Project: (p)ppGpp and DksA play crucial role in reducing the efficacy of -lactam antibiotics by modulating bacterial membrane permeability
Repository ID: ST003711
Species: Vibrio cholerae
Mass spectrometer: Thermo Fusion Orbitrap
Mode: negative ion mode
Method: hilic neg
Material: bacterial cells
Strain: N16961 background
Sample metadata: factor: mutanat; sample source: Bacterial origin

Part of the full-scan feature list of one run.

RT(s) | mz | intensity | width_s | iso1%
511 | 227.1014 | 5.4e4 | 12 | 9
511 | 203.0569 | 2.7e4 | 12 | -
511 | 243.0754 | 2.5e4 | 12 | -
511 | 230.0759 | 1.5e4 | 12 | -
511 | 205.0540 | 9.5e3 | 12 | -
511 | 185.0908 | 9.2e3 | 12 | -
511 | 214.8663 | 6.7e3 | 76 | -
511 | 219.0309 | 6.7e3 | 12 | -
511 | 213.0857 | 5.5e3 | 14 | -
511 | 108.0213 | 5.0e3 | 18 | -
511 | 229.0807 | 4.5e3 | 7 | -
511 | 132.0566 | 4.5e3 | 27 | -
513 | 133.0141 | 3.7e4 | 138 | -
513 | 212.9893 | 4.7e3 | 37 | -
514 | 98.9667 | 4.9e4 | 57 | -
514 | 329.0403 | 6.1e3 | 11 | -
514 | 540.8294 | 5.2e3 | 32 | -
514 | 435.0879 | 5.0e3 | 11 | -
514 | 227.9829 | 5.0e3 | 41 | -
514 | 411.0436 | 4.9e3 | 11 | -
514 | 151.0512 | 4.7e3 | 28 | -
514 | 352.2131 | 4.5e3 | 53 | -
516 | 271.0816 | 1.9e4 | 12 | -
516 | 154.0621 | 1.5e4 | 64 | -
516 | 247.0371 | 1.0e4 | 12 | -
516 | 353.0847 | 9.1e3 | 14 | -
516 | 156.0777 | 7.8e3 | 11 | -
516 | 337.1108 | 7.5e3 | 12 | -
516 | 115.0035 | 6.6e3 | 119 | -
516 | 209.0812 | 5.7e3 | 7 | -
516 | 270.2158 | 4.9e3 | 37 | -
516 | 241.0920 | 4.7e3 | 7 | -
518 | 231.0631 | 2.3e4 | 12 | -
518 | 233.0602 | 7.3e3 | 14 | -
518 | 436.9201 | 5.1e3 | 30 | -
520 | 101.0242 | 3.7e4 | 60 | -
520 | 174.1014 | 6.6e3 | 16 | -
520 | 210.9316 | 5.2e3 | 62 | -
520 | 535.0849 | 4.7e3 | 21 | -
520 | 678.8824 | 4.4e3 | 37 | -
